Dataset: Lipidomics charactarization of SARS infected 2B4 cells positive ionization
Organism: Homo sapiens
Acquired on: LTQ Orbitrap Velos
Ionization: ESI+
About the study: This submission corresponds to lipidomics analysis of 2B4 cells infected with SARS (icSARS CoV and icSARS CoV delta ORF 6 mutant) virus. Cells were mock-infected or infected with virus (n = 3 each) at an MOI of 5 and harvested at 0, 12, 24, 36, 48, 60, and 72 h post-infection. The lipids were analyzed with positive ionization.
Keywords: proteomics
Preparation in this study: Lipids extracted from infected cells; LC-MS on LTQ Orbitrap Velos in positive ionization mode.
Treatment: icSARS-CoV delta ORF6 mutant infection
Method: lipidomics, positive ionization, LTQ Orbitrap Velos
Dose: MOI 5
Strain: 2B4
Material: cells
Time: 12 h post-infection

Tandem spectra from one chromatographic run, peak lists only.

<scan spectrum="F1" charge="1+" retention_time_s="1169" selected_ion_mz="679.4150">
<mz>184.0331 401.2087 649.5001 661.5084 662.5367</mz>
<intensity>0.23 0.35 0.12 0.55 1.00</intensity>
</scan>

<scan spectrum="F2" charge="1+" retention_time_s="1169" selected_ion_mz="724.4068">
<mz>361.2409 364.2128 365.1204 583.4032 600.4896 626.5469 637.3706 664.4935 668.4633 674.7891 675.5623 681.5123 689.5137 690.5020 692.5320 694.4437 706.5425 707.5626</mz>
<intensity>0.34 1.00 0.03 0.04 0.03 0.05 0.09 0.04 0.05 0.03 0.04 0.03 0.07 0.03 0.03 0.04 0.40 0.23</intensity>
</scan>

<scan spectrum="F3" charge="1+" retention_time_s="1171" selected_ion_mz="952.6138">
<mz>315.3211 337.2867 363.1426 588.3268 617.4859 692.6730 696.1733 713.5017 867.5784 889.5903 896.5696 906.4610 916.9460 917.6276 923.6920 934.6483 935.6081 937.1912</mz>
<intensity>0.31 0.19 0.21 0.16 0.25 0.18 0.18 0.16 0.24 0.17 0.22 0.37 0.21 0.38 0.18 1.00 0.93 0.21</intensity>
</scan>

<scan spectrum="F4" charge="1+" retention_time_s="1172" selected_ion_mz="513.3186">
<mz>135.0249 173.0567 191.0558 209.0705 221.0514 241.1693 265.1393 288.2719 341.1542 415.2098 421.2160 457.2492 467.4336 469.2516 477.3075 494.3668 495.3609 496.3781</mz>
<intensity>0.11 0.07 0.24 1.00 0.12 0.06 0.48 0.06 0.47 0.15 0.15 0.27 0.09 0.19 0.07 0.34 0.66 0.29</intensity>
</scan>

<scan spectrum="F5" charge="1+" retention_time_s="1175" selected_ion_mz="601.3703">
<mz>265.1750 313.2846 319.3194 341.2881 345.3023 351.1569 369.2701 381.3110 527.4942 529.4504 531.3833 545.3917 555.4573 565.4487 571.3344 583.3222 584.3868 593.0898</mz>
<intensity>0.05 0.03 0.04 0.06 0.03 0.16 0.03 0.04 0.03 0.04 0.03 0.10 0.03 0.07 1.00 0.24 0.21 0.09</intensity>
</scan>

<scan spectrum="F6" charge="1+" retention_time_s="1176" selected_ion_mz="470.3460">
<mz>141.0696 142.0728 159.0803 160.0834 226.2524 227.0463 228.0493 239.0466 240.0496 244.2638 270.1347 270.2786 288.1437 288.2891 413.0548 414.0578 452.3359 470.3460</mz>
<intensity>0.01 0.01 0.01 0.01 0.02 0.01 0.01 0.03 0.03 0.01 0.01 0.33 0.02 0.02 0.03 0.12 0.21 1.00</intensity>
</scan>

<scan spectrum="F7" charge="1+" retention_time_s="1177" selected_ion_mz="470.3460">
<mz>226.2021 270.2324 288.2491 413.0536 414.0578 415.0561 451.4257 452.3503 453.3038</mz>
<intensity>0.03 0.48 0.06 0.08 0.38 0.04 0.02 1.00 0.05</intensity>
</scan>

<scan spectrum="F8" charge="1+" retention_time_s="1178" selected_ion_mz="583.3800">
<mz>219.1453 471.1997 510.0484 526.2358 527.2309 527.9595 565.4211 566.3729</mz>
<intensity>1.00 0.02 0.03 0.17 0.98 0.04 0.02 0.02</intensity>
</scan>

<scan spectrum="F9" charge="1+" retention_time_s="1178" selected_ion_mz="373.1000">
<mz>91.0572 93.0548 205.7677 221.1508 233.1508 245.1500 268.9934 270.9756 285.0093 286.0095 287.0059 299.1619 301.0586 303.2285 314.8721 317.1290 327.2281 357.0670</mz>
<intensity>0.20 0.05 0.05 0.35 0.31 0.07 0.05 0.08 0.35 0.12 1.00 0.05 0.09 0.75 0.05 0.05 0.75 0.09</intensity>
</scan>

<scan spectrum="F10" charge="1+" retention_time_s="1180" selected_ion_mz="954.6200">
<mz>285.1035 341.3120 573.4075 671.5255 695.4785 834.5906 852.7365 868.6463 886.6887 894.7708 898.6897 901.7798 910.5281 916.5027 918.7081 919.5978 936.5203 937.6660</mz>
<intensity>0.10 0.12 0.12 0.10 0.23 0.43 0.12 0.12 0.13 0.12 0.19 0.19 0.13 0.13 0.29 0.16 1.00 0.66</intensity>
</scan>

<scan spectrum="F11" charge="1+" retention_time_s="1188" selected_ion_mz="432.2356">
<mz>164.9914 270.2070 289.0836 316.2811 331.2194 333.2253 343.9662 349.2166 350.2082 361.2166 362.2011 375.0005 376.1870 403.3565 404.2700 413.2831 414.2211 415.2274</mz>
<intensity>0.21 0.12 0.66 0.38 0.19 0.16 0.10 1.00 0.31 0.31 0.10 0.11 0.17 0.26 0.11 0.12 0.45 0.62</intensity>
</scan>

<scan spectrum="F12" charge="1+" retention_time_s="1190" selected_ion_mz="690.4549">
<mz>184.0427 505.2198 543.3354 549.4570 560.2435 561.3273 599.3989 617.3122 618.1237 631.3755 655.5018 672.5701 673.4656 681.5717</mz>
<intensity>0.04 0.07 0.20 0.02 0.03 1.00 0.41 0.94 0.03 0.04 0.13 0.15 0.16 0.09</intensity>
</scan>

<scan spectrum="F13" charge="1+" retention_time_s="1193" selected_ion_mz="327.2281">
<mz>133.0495 177.0999 211.1245 221.1040 239.1432 245.1087 250.9617 267.1793 269.1624 271.1131 281.1980 283.1586 284.1800 285.1593 291.2245 299.1978 308.2212 309.1863</mz>
<intensity>0.13 0.12 0.08 0.07 0.06 0.06 0.25 0.07 0.07 0.62 0.17 0.10 0.08 0.14 0.07 0.20 0.11 1.00</intensity>
</scan>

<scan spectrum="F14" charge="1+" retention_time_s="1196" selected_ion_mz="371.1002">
<mz>91.0573 149.0446 226.2518 266.9980 268.9780 281.0510 285.0090 297.1478 299.0613 315.1583 325.2148 339.0386 355.0692</mz>
<intensity>0.14 0.02 0.03 0.05 0.08 0.03 1.00 0.22 0.06 0.04 0.05 0.02 0.39</intensity>
</scan>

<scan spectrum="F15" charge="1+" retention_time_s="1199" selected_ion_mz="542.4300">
<mz>139.0255 149.1022 151.0940 167.1098 195.1066 196.1025 197.0877 281.1570 282.1620 283.1502 358.2234 359.2271 360.2293 493.4456 497.4489 523.4846 524.4490 525.3548</mz>
<intensity>0.04 0.06 0.04 0.05 0.57 0.39 0.05 0.89 1.00 0.19 0.53 0.87 0.20 0.08 0.04 0.09 0.05 0.05</intensity>
</scan>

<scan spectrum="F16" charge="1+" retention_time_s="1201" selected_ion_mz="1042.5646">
<mz>289.1066 493.2359 573.3118 609.4263 741.4360 759.5082 777.4141 857.5726 909.4023 927.4719 1025.5959</mz>
<intensity>0.15 0.51 0.12 0.03 0.03 0.03 1.00 0.32 0.06 0.06 0.08</intensity>
</scan>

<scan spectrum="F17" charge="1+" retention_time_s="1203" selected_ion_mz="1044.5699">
<mz>289.1255 290.1582 493.2281 494.3402 495.2963 573.5427 574.3443 575.4329 777.4170 778.4167 779.4625 858.6028 859.4973 911.5941 929.5906 1009.6624 1026.5302 1027.5394</mz>
<intensity>0.13 0.13 0.23 0.38 0.19 0.05 0.07 0.07 0.16 0.58 1.00 0.10 0.41 0.08 0.06 0.05 0.12 0.21</intensity>
</scan>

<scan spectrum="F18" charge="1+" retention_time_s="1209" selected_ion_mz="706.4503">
<mz>184.0028 184.9167 441.3510 521.1754 559.3029 565.4647 577.2277 580.3781 608.5809 615.3953 632.2134 633.3984 646.4896 650.4296 670.5049 671.4756 688.4342 689.3591</mz>
<intensity>1.00 0.05 0.03 0.14 0.10 0.06 0.66 0.03 0.04 0.10 0.03 0.13 0.03 0.04 0.05 0.08 0.28 0.22</intensity>
</scan>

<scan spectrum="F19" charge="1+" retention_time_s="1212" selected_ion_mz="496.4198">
<mz>103.0388 104.1069 133.0857 151.0963 177.1119 184.0731 195.1225 226.2525 239.1484 242.2466 283.1748 313.2729 440.2054 478.3321</mz>
<intensity>0.03 0.35 1.00 0.02 0.27 0.86 0.08 0.03 0.08 0.03 0.45 0.03 0.04 0.07</intensity>
</scan>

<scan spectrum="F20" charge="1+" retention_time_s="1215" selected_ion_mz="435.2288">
<mz>305.0723 323.0833 361.1301 379.1330 379.7468 417.2374</mz>
<intensity>0.05 0.19 0.25 1.00 0.04 0.13</intensity>
</scan>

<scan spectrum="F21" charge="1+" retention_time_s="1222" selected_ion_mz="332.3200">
<mz>74.0554 88.1187 91.0638 122.0490 235.1389 236.1313 238.1415 240.2274 261.1856 270.2170 275.1266 276.1997 284.2701 288.2438 296.3560 313.2339 314.2687 315.1575</mz>
<intensity>0.06 0.05 0.11 1.00 0.08 0.11 0.04 0.83 0.03 0.20 0.04 0.08 0.94 0.03 0.06 0.15 0.81 0.06</intensity>
</scan>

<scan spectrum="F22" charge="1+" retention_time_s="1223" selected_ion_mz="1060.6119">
<mz>251.0848 265.2299 325.2562 327.2245 493.3016 535.2834 549.3265 609.3832 661.4921 741.4869 777.5236 819.4503 820.5518 833.4957 869.5459 981.3635 1025.7532 1043.3802</mz>
<intensity>0.06 0.04 0.02 0.03 0.03 0.17 0.25 0.08 0.02 0.03 0.03 1.00 0.03 0.97 0.03 0.03 0.03 0.31</intensity>
</scan>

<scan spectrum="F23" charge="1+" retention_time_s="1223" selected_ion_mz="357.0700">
<mz>91.0574 92.0572 93.0543 268.9949 269.9778 270.9752 285.0093 286.0096 287.0065 341.0353 357.0671</mz>
<intensity>0.22 0.02 0.04 0.04 0.04 0.08 0.32 0.43 1.00 0.03 0.38</intensity>
</scan>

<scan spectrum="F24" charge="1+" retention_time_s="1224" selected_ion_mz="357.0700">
<mz>266.9862 267.9719 268.9951 270.0063 271.0056 283.1365 285.0363 286.0593 286.9924 296.3223 300.1769 301.1588 315.1717 329.3103 338.2447 339.2874 340.1398 341.0367</mz>
<intensity>0.30 0.38 1.00 0.03 0.05 0.03 0.04 0.04 0.15 0.02 0.05 0.17 0.02 0.05 0.09 0.34 0.07 0.10</intensity>
</scan>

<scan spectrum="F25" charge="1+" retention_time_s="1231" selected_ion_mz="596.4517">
<mz>140.9849 237.0787 281.1051 293.1156 304.2723 337.1794 338.2026 414.2405 455.3915 578.3185 579.3223</mz>
<intensity>0.03 0.06 0.20 0.03 0.03 1.00 0.04 0.26 0.03 0.09 0.05</intensity>
</scan>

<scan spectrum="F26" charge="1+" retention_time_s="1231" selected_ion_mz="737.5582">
<mz>183.9880 263.2490 453.1541 471.0742 475.3112 552.3461 596.5280 603.5886 639.6050 664.5019 677.4265 681.4445 684.5514 701.5034 702.4227 707.5386 719.4764 720.5002</mz>
<intensity>0.11 0.43 0.09 0.09 0.10 0.16 0.09 0.09 0.42 0.10 0.22 0.21 0.08 0.20 0.15 0.14 1.00 0.52</intensity>
</scan>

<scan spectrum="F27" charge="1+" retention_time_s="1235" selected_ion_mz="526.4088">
<mz>184.0013 185.0093 186.0557 195.0686 211.0134 267.0777 270.2134 326.1239 344.1609 385.2469 469.2632 470.1602 478.3806 482.3826 507.3605 508.3633 509.3731 526.4042</mz>
<intensity>0.21 0.07 0.03 0.03 0.70 0.33 0.03 0.05 0.41 0.08 0.02 0.04 0.10 0.12 0.22 0.29 0.10 1.00</intensity>
</scan>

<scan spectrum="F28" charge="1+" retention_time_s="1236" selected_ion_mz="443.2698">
<mz>155.1243 270.2153 288.2727 289.2451 331.1507 368.1926 369.2076 373.1641 386.2117 387.2137 388.2410 397.2559 407.2693 415.3030 424.3299 425.3124 426.2581 443.2696</mz>
<intensity>0.03 0.02 0.13 0.03 0.02 0.03 0.04 0.03 0.06 1.00 0.05 0.03 0.03 0.02 0.04 0.24 0.04 0.61</intensity>
</scan>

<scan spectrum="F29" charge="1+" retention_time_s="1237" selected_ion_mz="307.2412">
<mz>145.0757 195.0936 201.1303 201.8025 249.1507 251.0713 289.2099 290.2364</mz>
<intensity>0.20 0.16 0.67 0.04 0.03 1.00 0.09 0.03</intensity>
</scan>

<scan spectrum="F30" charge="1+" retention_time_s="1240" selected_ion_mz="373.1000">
<mz>91.0573 93.0540 151.0723 221.1505 233.1487 268.9908 270.9709 283.0468 285.0089 286.0090 287.0063 291.2289 301.0617 303.2287 317.1703 327.2280 355.2365 357.0666</mz>
<intensity>0.15 0.05 0.19 0.93 0.04 0.04 0.04 0.04 0.25 0.17 1.00 0.11 0.06 0.99 0.03 0.17 0.05 0.55</intensity>
</scan>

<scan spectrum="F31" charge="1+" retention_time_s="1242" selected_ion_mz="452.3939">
<mz>133.0857 151.0962 177.1117 195.1229 239.1485 270.1334 270.2786 280.2994 298.3102 363.2054 378.2776 395.1873 395.2567 396.2262 413.3015 414.3051 415.3160 434.3052</mz>
<intensity>0.73 0.06 0.11 0.08 0.36 0.07 0.06 1.00 0.37 0.16 0.06 0.05 0.05 0.05 0.06 0.07 0.13 0.11</intensity>
</scan>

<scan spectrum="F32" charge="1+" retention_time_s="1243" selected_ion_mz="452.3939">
<mz>239.0963 298.2661 365.2127 371.1967 396.2285 417.3109 434.3345 435.3548</mz>
<intensity>0.12 0.05 0.02 0.03 0.03 0.03 0.19 1.00</intensity>
</scan>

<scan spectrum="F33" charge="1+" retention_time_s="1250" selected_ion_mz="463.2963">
<mz>333.1497 351.1690 389.2346 407.2147 407.8694 445.2782</mz>
<intensity>0.03 0.05 0.69 1.00 0.05 0.57</intensity>
</scan>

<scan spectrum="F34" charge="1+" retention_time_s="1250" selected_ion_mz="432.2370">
<mz>98.9841 179.0673 249.1456 261.1456 270.2785 279.1565 280.1584 298.3127 320.1466 331.2241 332.2280 349.2352 350.2362 375.2074 376.2112 403.3169 404.3227 414.0777</mz>
<intensity>0.07 0.02 0.05 0.05 0.08 0.13 0.03 0.02 0.04 0.10 0.05 0.07 0.03 0.34 1.00 0.06 0.03 0.04</intensity>
</scan>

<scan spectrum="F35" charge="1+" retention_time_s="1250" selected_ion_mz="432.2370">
<mz>270.2581 279.1320 280.1041 289.1459 320.9433 322.9516 331.2390 344.1119 349.2381 361.2354 362.2064 375.2043 376.1997 401.4165 403.3389 413.3248 414.2509 415.2134</mz>
<intensity>0.05 0.16 0.04 0.06 0.07 0.04 0.05 0.04 0.04 0.18 0.07 1.00 0.94 0.05 0.05 0.05 0.21 0.49</intensity>
</scan>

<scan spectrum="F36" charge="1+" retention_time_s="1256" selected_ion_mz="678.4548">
<mz>177.0154 183.9983 221.0801 291.1741 335.1868 618.4261 660.4150 661.4326</mz>
<intensity>1.00 0.13 0.02 0.05 0.03 0.05 0.04 0.27</intensity>
</scan>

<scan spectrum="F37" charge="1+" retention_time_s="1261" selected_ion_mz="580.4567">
<mz>184.0516 265.0999 304.2509 321.1844 398.2509 525.2065 537.2434 562.4155 571.5112</mz>
<intensity>0.03 0.05 0.02 1.00 0.08 0.11 0.06 0.07 0.04</intensity>
</scan>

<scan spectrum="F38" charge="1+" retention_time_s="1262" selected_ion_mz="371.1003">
<mz>91.0573 149.0443 266.9972 268.9784 281.0500 285.0091 299.0606 355.0692</mz>
<intensity>0.15 0.03 0.04 0.08 0.04 1.00 0.05 0.41</intensity>
</scan>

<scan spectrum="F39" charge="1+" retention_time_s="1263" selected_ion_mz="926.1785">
<mz>93.0686 100.9866 147.0876 149.1322 159.1180 167.1426 177.1283 195.1394 215.1488 272.2607 318.1372 340.0040 342.9699 440.9334 442.3090 776.7726 876.6473 924.1469</mz>
<intensity>0.03 0.02 0.03 0.22 0.03 0.12 0.04 0.03 0.03 0.02 0.03 1.00 0.02 0.02 0.03 0.03 0.03 0.03</intensity>
</scan>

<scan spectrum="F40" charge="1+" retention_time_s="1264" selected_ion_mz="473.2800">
<mz>151.1220 163.1022 311.1221 323.1429 389.2554 399.2085 417.2092 455.2718</mz>
<intensity>0.02 0.03 0.26 0.06 1.00 0.07 0.22 0.23</intensity>
</scan>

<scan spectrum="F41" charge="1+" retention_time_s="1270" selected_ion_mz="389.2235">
<mz>129.0538 136.9989 270.2406 298.3340 299.2945 314.3646 315.2070 329.2508 332.3212 333.2101 334.1889 343.2371 345.2160 353.2432 361.2650 370.2837 371.2856 372.3353</mz>
<intensity>0.12 0.06 0.08 0.18 0.05 0.07 0.27 0.06 0.60 1.00 0.05 0.06 0.05 0.11 0.10 0.20 0.53 0.07</intensity>
</scan>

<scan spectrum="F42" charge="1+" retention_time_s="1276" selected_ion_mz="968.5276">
<mz>289.1691 419.2639 493.3217 573.3174 703.3653 704.3770 708.6873 719.4456 817.5364 821.5309 835.6788 857.4246 895.5751 932.6413 933.6495 938.5320 950.6323 951.6063</mz>
<intensity>0.10 0.05 0.14 0.20 1.00 0.04 0.04 0.03 0.24 0.03 0.06 0.42 0.04 0.04 0.10 0.04 0.20 0.62</intensity>
</scan>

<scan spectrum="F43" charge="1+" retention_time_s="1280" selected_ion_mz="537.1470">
<mz>183.9951 277.1624 281.0543 282.0331 327.2597 364.2843 382.3719 463.2586 467.3190 480.3554 481.2773 501.3830 504.1385 518.4002 519.3961 520.2106 520.9795 528.0089</mz>
<intensity>0.13 0.45 0.10 0.11 0.10 0.23 0.10 0.09 0.09 0.11 0.25 0.87 0.34 0.59 1.00 0.85 0.16 0.22</intensity>
</scan>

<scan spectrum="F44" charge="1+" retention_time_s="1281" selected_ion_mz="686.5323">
<mz>272.2484 286.3037 299.2465 343.2757 427.3010 431.0971 459.2618 546.4332 642.5515 651.4227 656.4747 668.3330 669.5408</mz>
<intensity>0.37 0.03 0.03 0.03 0.05 0.04 0.05 0.04 0.03 0.02 0.02 0.10 1.00</intensity>
</scan>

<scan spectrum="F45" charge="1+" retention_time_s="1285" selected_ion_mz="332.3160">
<mz>74.0686 88.0922 122.0423 240.2189 245.2814 270.2128 271.3390 275.1036 276.1691 284.2796 285.1435 288.2654 290.3338 296.2627 297.3070 313.2596 314.2747 315.1894</mz>
<intensity>0.06 0.06 1.00 0.19 0.05 0.20 0.17 0.10 0.12 0.73 0.05 0.04 0.04 0.06 0.04 0.13 0.82 0.10</intensity>
</scan>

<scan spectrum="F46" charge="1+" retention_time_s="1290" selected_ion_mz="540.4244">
<mz>115.0227 167.0565 177.0523 195.0730 225.0455 237.1020 253.0712 256.2694 270.2214 281.1111 286.2113 304.2395 358.1862 492.4155 496.3956 522.3522 523.3566 540.4299</mz>
<intensity>0.04 0.13 0.03 0.25 0.07 0.04 0.05 0.03 0.12 1.00 0.05 0.15 0.37 0.03 0.05 0.39 0.35 0.59</intensity>
</scan>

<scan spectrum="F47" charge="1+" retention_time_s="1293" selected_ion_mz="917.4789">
<mz>847.4855 873.5308 899.5548</mz>
<intensity>1.00 0.14 0.14</intensity>
</scan>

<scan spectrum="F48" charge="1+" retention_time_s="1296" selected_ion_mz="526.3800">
<mz>104.1068 105.1098 184.0729 185.0766 186.0775 211.0962 242.7305 256.3046 270.2772 271.2816 381.8863 420.3694 462.8968 508.3629</mz>
<intensity>0.48 0.14 1.00 0.38 0.24 0.06 0.02 0.02 0.06 0.05 0.02 0.02 0.02 0.09</intensity>
</scan>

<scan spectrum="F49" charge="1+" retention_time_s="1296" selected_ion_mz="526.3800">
<mz>184.0130 185.0175 185.9967 270.2259 271.2441 506.5499 507.3759 508.3515</mz>
<intensity>0.24 0.07 0.02 0.02 0.03 0.03 1.00 0.50</intensity>
</scan>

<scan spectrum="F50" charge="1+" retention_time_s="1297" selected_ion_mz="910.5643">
<mz>283.0373 321.2200 546.4678 599.4726 649.5465 650.5735 707.3823 725.3566 763.4240 780.2764 781.4214 819.5555 836.5839 837.4863 838.6187 875.5853 892.4690 910.5660</mz>
<intensity>0.07 0.06 0.03 0.05 0.07 0.40 0.07 0.58 0.23 0.04 1.00 0.39 0.04 0.54 0.04 0.21 0.09 0.11</intensity>
</scan>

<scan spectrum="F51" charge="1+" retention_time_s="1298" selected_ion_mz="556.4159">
<mz>104.0705 115.0752 169.0856 181.0856 183.1011 197.0806 213.1118 229.1431 241.1063 270.2786 283.2628 286.2735 295.1905 296.1935 297.1693 304.2840 374.2164 556.4129</mz>
<intensity>0.06 0.07 0.05 0.04 0.02 0.17 0.02 0.14 0.07 1.00 0.16 0.02 0.02 0.03 0.51 0.04 0.07 0.32</intensity>
</scan>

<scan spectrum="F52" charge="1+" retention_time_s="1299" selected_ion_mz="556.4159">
<mz>169.0723 181.0394 197.0326 229.1098 241.0562 270.2670 283.2231 286.2341 296.1906 297.1373 304.2574 374.2184 415.2743 500.3782 512.4663 538.3140 539.3772 547.8024</mz>
<intensity>0.03 0.02 0.05 0.09 0.05 0.95 0.15 0.03 0.03 1.00 0.04 0.15 0.07 0.04 0.03 0.13 0.16 0.02</intensity>
</scan>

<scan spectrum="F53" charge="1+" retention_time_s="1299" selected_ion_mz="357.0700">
<mz>91.0574 93.0540 95.0855 101.0592 164.1191 177.1271 180.1143 181.1172 192.1145 193.1171 268.9955 270.9749 282.2786 285.0092 286.0095 287.0064 301.1759 357.0672</mz>
<intensity>0.18 0.03 0.03 0.04 0.04 0.05 0.14 0.04 0.12 0.04 0.04 0.07 0.17 0.34 0.38 1.00 0.03 0.85</intensity>
</scan>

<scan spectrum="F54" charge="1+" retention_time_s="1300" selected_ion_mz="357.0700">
<mz>180.0755 181.0472 192.0510 193.0685 256.2859 266.9535 267.9417 268.9526 282.2491 287.0978 299.1792 300.1552 301.1508 329.2287 338.2701 339.2225 340.1511 341.1675</mz>
<intensity>0.70 0.19 0.30 0.17 0.12 0.31 0.38 1.00 0.32 0.14 0.09 0.91 0.86 0.12 0.17 0.65 0.10 0.14</intensity>
</scan>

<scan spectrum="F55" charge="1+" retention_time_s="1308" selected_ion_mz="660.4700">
<mz>107.0493 184.0731 219.1740 220.1774 251.1274 252.1309 253.1334 307.1899 308.1936 309.1961 364.2570 365.2599 399.1776 400.1829 401.1866 456.2473 457.2486 513.3113</mz>
<intensity>0.09 0.43 0.10 0.12 1.00 1.00 0.41 0.58 0.82 0.45 0.10 0.09 0.07 0.25 0.18 0.07 0.11 0.14</intensity>
</scan>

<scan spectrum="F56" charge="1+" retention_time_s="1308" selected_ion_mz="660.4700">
<mz>184.0462 473.1919 474.2772 475.2542 512.3461 513.3395 529.4174 530.3580 531.3225 537.2412 569.4235 586.3019 587.3422 625.4430 630.5275 642.5061 643.4485 660.4650</mz>
<intensity>0.02 0.02 0.09 0.12 0.05 0.09 0.09 0.46 1.00 0.06 0.06 0.10 0.28 0.06 0.03 0.05 0.08 0.02</intensity>
</scan>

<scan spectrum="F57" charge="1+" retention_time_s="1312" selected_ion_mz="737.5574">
<mz>177.1058 184.0439 263.3023 475.0953 552.6601 639.5724 677.6412 681.4112 691.4485 692.7954 693.6538 701.5770 702.5209 707.6681 719.5461 720.5269 728.8115 737.5554</mz>
<intensity>0.05 0.10 0.20 0.07 0.08 0.19 0.11 0.08 0.05 0.05 0.06 0.15 0.05 0.09 0.50 0.24 0.09 1.00</intensity>
</scan>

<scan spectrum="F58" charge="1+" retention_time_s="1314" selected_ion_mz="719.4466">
<mz>366.2196 368.1712 460.1097 478.1445 488.2292 516.2326 534.2110 544.3203 572.2885 590.1907 600.3698 638.4838 656.4036 689.3495</mz>
<intensity>0.03 0.03 0.02 0.05 0.21 0.12 0.17 1.00 0.02 0.05 0.21 0.03 0.09 0.03</intensity>
</scan>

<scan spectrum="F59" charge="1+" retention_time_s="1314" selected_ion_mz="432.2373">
<mz>147.0802 171.1377 172.1410 233.1505 234.1538 245.1507 270.2785 273.2213 279.1924 299.2003 303.2291 315.2283 316.2321 329.2435 349.2661 361.2390 385.3067 386.3082</mz>
<intensity>0.25 0.62 0.44 0.73 0.10 0.56 0.16 0.13 0.45 0.18 0.31 1.00 0.37 0.15 0.10 0.24 0.30 0.12</intensity>
</scan>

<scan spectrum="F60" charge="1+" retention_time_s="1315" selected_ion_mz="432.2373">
<mz>147.0374 171.0824 172.1553 273.1736 279.1343 315.2032 316.2177 320.8964 322.9179 329.2627 349.2532 361.2507 362.1951 369.2483 376.2245 385.3195 414.2363 415.2189</mz>
<intensity>0.52 0.35 0.24 0.82 0.16 0.21 0.15 0.20 0.16 0.20 0.15 0.55 0.15 0.15 0.25 0.23 0.62 1.00</intensity>
</scan>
